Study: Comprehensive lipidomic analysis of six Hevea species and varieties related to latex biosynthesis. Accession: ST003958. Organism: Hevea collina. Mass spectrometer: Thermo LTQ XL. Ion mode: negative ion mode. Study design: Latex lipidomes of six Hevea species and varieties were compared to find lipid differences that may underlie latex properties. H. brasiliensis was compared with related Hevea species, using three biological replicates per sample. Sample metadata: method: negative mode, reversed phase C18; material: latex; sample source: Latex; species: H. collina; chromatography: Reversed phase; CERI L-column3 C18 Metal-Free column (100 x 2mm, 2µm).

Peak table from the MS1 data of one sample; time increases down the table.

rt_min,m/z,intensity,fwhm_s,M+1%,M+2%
11.50,637.1,5.2e3,8,-,-
11.53,685.2,3.0e3,11,-,-
11.56,637.1,6.3e3,302,-,-
11.56,1163.1,2.1e3,8,-,-
11.56,1190.6,2.0e3,11,-,-
11.59,209.3,1.3e3,7,-,-
11.61,250.1,2.1e3,24,-,-
11.61,880.4,2.1e3,9,-,-
11.69,714.2,6.7e3,27,-,-
11.80,593.2,1.0e4,133,-,-
11.87,713.2,1.4e4,52,-,-
11.89,757.2,3.0e3,33,-,-
11.90,485.3,5.5e3,14,-,-
12.10,1146.0,2.5e3,10,-,-
12.12,543.1,7.0e3,85,-,-
12.12,770.5,2.8e3,11,-,-
12.16,1262.7,2.5e3,34,-,-
12.21,685.2,3.9e3,69,-,-
12.21,712.2,2.2e3,18,-,-
12.29,1122.3,2.7e3,152,-,-
12.32,713.2,1.8e4,31,-,-
12.37,729.4,4.4e3,10,-,-
12.42,461.4,2.9e3,31,-,-
12.42,1094.9,2.4e3,8,-,-
12.47,638.1,2.2e3,11,-,-
12.50,250.1,2.6e3,18,-,-
12.55,517.1,2.8e3,32,-,-
12.73,250.2,3.0e3,49,-,-
12.82,477.2,2.6e3,30,-,-
12.83,543.1,6.1e3,31,-,-
12.93,715.2,4.3e3,274,-,-
12.93,729.2,3.0e3,62,-,-
12.96,642.1,3.8e3,104,-,-
12.96,757.2,2.5e3,27,-,-
12.96,503.1,2.1e3,15,-,-
12.99,485.3,4.9e3,74,-,-
13.07,233.2,5.0e3,10,-,-
13.07,685.2,4.1e3,38,-,-
13.28,669.5,7.9e3,20,39,-
13.28,686.2,2.0e3,18,-,-
13.33,249.1,1.7e4,211,12,-
13.37,233.2,8.3e3,69,-,-
13.37,477.2,2.7e3,30,-,-
13.37,517.1,2.7e3,20,-,-
13.42,425.1,4.4e3,107,-,-
13.46,729.2,2.4e3,24,-,-
13.54,1129.3,8.0e3,1001,-,-
13.54,1146.0,2.8e3,98,-,-
13.59,461.4,3.3e3,24,-,-
13.64,250.2,2.4e3,20,-,-
13.73,714.2,1.3e4,113,-,-
13.74,477.2,2.9e3,13,-,-
13.74,503.1,2.6e3,12,-,-
13.77,653.4,4.6e3,10,-,-
13.86,543.1,6.5e3,151,-,-
13.86,1190.6,1.9e3,17,-,-
13.92,729.2,2.3e3,18,-,-
13.97,250.2,2.2e3,14,-,-
14.03,443.2,5.6e3,9,-,-
14.03,477.2,3.9e3,21,-,-
14.06,660.4,4.2e3,12,-,-
14.06,638.1,2.3e3,12,-,-
14.19,1146.0,2.4e3,7,-,-
14.23,783.5,2.9e3,10,-,-
14.23,250.2,2.4e3,20,-,-
14.26,1262.7,2.3e3,59,-,-
14.29,685.2,3.8e3,80,-,-
14.34,485.3,3.9e3,15,-,-
14.34,1146.0,2.4e3,15,-,-
14.44,662.5,2.3e4,14,44,-
14.44,714.2,1.1e4,36,-,-
14.44,679.5,9.1e3,13,-,-
14.49,652.4,5.9e3,13,-,-
14.49,697.5,3.3e3,16,-,-
14.50,501.1,1.2e4,57,-,-
14.63,805.2,2.1e3,15,-,-
14.71,1262.7,2.5e3,17,-,-
14.81,961.6,1.8e4,13,56,-
14.81,915.6,1.2e4,13,74,-
14.88,621.4,1.1e4,16,-,-
14.88,951.6,7.6e3,13,48,-
14.88,978.6,6.3e3,11,76,-
14.88,485.3,4.1e3,44,-,-
14.95,735.2,2.0e3,21,-,-
15.03,501.1,1.1e4,9,44,21
15.17,212.9,1.3e3,21,-,-
15.20,713.2,2.5e4,221,-,-
15.21,233.2,7.6e3,89,-,-
15.21,425.1,4.6e3,23,-,-
15.21,1122.3,3.3e3,230,-,-
15.26,735.2,1.8e3,16,-,-
15.30,805.2,3.8e3,51,-,-
15.44,503.1,2.1e3,22,-,-
15.47,881.2,2.1e3,17,-,-
15.56,642.1,2.9e3,23,-,-
15.81,233.2,7.2e3,30,-,-
15.91,250.1,2.7e3,12,-,-
15.99,485.3,3.6e3,35,-,-
16.02,742.5,4.2e3,11,-,-
16.07,222.4,1.3e3,5,-,-
16.09,294.2,1.7e3,8,-,-
16.12,593.2,9.7e3,167,-,-
16.18,485.3,3.1e3,21,-,-
16.18,880.4,1.8e3,12,-,-
16.28,593.2,9.0e3,39,-,-
16.31,233.2,5.5e3,10,-,-
16.36,723.5,3.0e3,18,-,-
16.41,1135.7,3.7e3,15,-,-
16.41,715.2,3.0e3,31,-,-
16.46,791.5,8.9e3,14,61,-
16.54,642.1,3.4e3,52,-,-
16.56,714.2,1.2e4,353,-,-
16.56,1119.7,6.6e3,6,71,-
16.57,201.0,1.5e3,11,-,-
16.62,833.5,4.1e3,17,-,-
16.62,669.4,4.1e3,33,-,-
16.65,249.1,1.7e4,94,18,-
16.85,637.1,4.0e3,51,-,-
16.90,806.2,2.9e3,54,-,-
16.91,695.5,1.1e4,29,46,-
16.91,593.2,8.1e3,8,-,-
16.95,383.4,9.1e3,8,-,-
16.95,728.6,4.1e3,10,-,-
16.95,543.4,1.9e3,10,-,-
17.00,503.1,2.5e3,35,-,-
17.08,585.3,1.4e4,16,43,-
17.20,767.5,4.3e3,13,-,-
17.23,250.2,2.3e3,19,-,-
17.26,1192.8,5.8e3,14,-,-
17.33,1254.8,1.6e4,14,74,-
17.33,1227.7,1.2e4,12,75,-
17.33,961.6,1.1e4,12,64,-
17.33,793.5,1.0e4,16,44,-
17.33,915.6,8.0e3,16,88,-
17.33,882.2,2.6e3,23,-,-
17.40,233.2,7.7e3,82,-,-
17.40,1262.7,2.4e3,31,-,-
17.43,1191.8,5.2e3,15,-,-
17.43,1146.0,2.9e3,138,-,-
17.51,715.2,2.7e3,55,-,-
17.58,250.1,2.7e3,47,-,-
17.61,671.5,8.1e3,20,-,-
17.71,803.6,4.3e3,15,-,-
17.78,786.6,8.0e3,18,51,-
17.85,698.5,7.7e3,22,-,-
18.02,789.2,1.2e4,120,-,-
18.04,1262.7,2.6e3,111,-,-
18.32,702.5,9.8e3,22,-,-
18.35,715.2,2.6e3,31,-,-
18.37,501.1,1.4e4,472,-,-
18.40,250.2,3.3e3,54,-,-
18.40,1122.3,2.8e3,49,-,-
18.50,1173.8,1.2e4,18,98,-
18.50,795.6,7.1e3,14,68,-
18.55,805.2,5.7e3,63,-,-
18.60,485.3,5.1e3,175,-,-
18.60,673.5,4.5e3,31,-,-
18.74,1175.8,1.0e5,16,78,-
18.74,1221.8,7.9e4,16,80,-
18.74,1238.8,3.8e4,16,76,-
18.74,1212.8,2.4e4,16,76,-
18.81,593.2,1.1e4,166,-,-
18.81,642.1,3.3e3,166,-,-
18.88,699.5,2.0e4,35,-,-
18.95,502.1,5.5e3,92,-,-
18.95,767.5,2.7e3,35,-,-
18.95,1146.0,2.5e3,52,-,-
19.01,425.1,4.7e3,63,-,-
19.08,700.5,5.5e3,45,-,-
19.37,517.1,3.0e3,106,-,-
19.50,1122.3,2.8e3,50,-,-
19.60,667.5,3.1e3,14,-,-
19.65,250.2,3.4e3,131,-,-
19.83,249.1,1.6e4,123,-,-
19.83,791.2,3.9e3,74,-,-
19.86,735.2,2.6e3,62,-,-
19.93,850.6,4.1e3,18,-,-
19.93,877.6,3.7e3,11,-,-
19.93,1262.7,2.2e3,26,-,-
19.96,860.6,7.2e3,20,52,-
20.00,701.5,7.3e3,34,-,-
20.05,1146.0,2.6e3,55,-,-
20.15,681.5,3.4e3,41,-,-
20.15,715.2,3.3e3,87,-,-
20.21,791.2,4.0e3,13,-,-
20.26,249.1,1.5e4,18,-,-
20.40,880.4,1.9e3,16,-,-
20.43,641.1,7.9e3,273,-,-
20.51,543.1,5.3e3,142,-,-
20.51,642.1,3.2e3,68,-,-
20.57,249.1,1.6e4,58,-,-
20.57,874.7,3.4e3,14,-,-
20.63,233.2,6.7e3,40,-,-
20.63,485.3,5.6e3,60,-,-
20.79,715.2,3.2e3,55,-,-
20.82,517.1,2.7e3,31,-,-
20.85,695.5,5.8e3,11,-,-
20.85,686.2,2.2e3,21,-,-
20.92,735.2,2.0e3,19,-,-
20.96,789.2,2.2e4,196,-,-
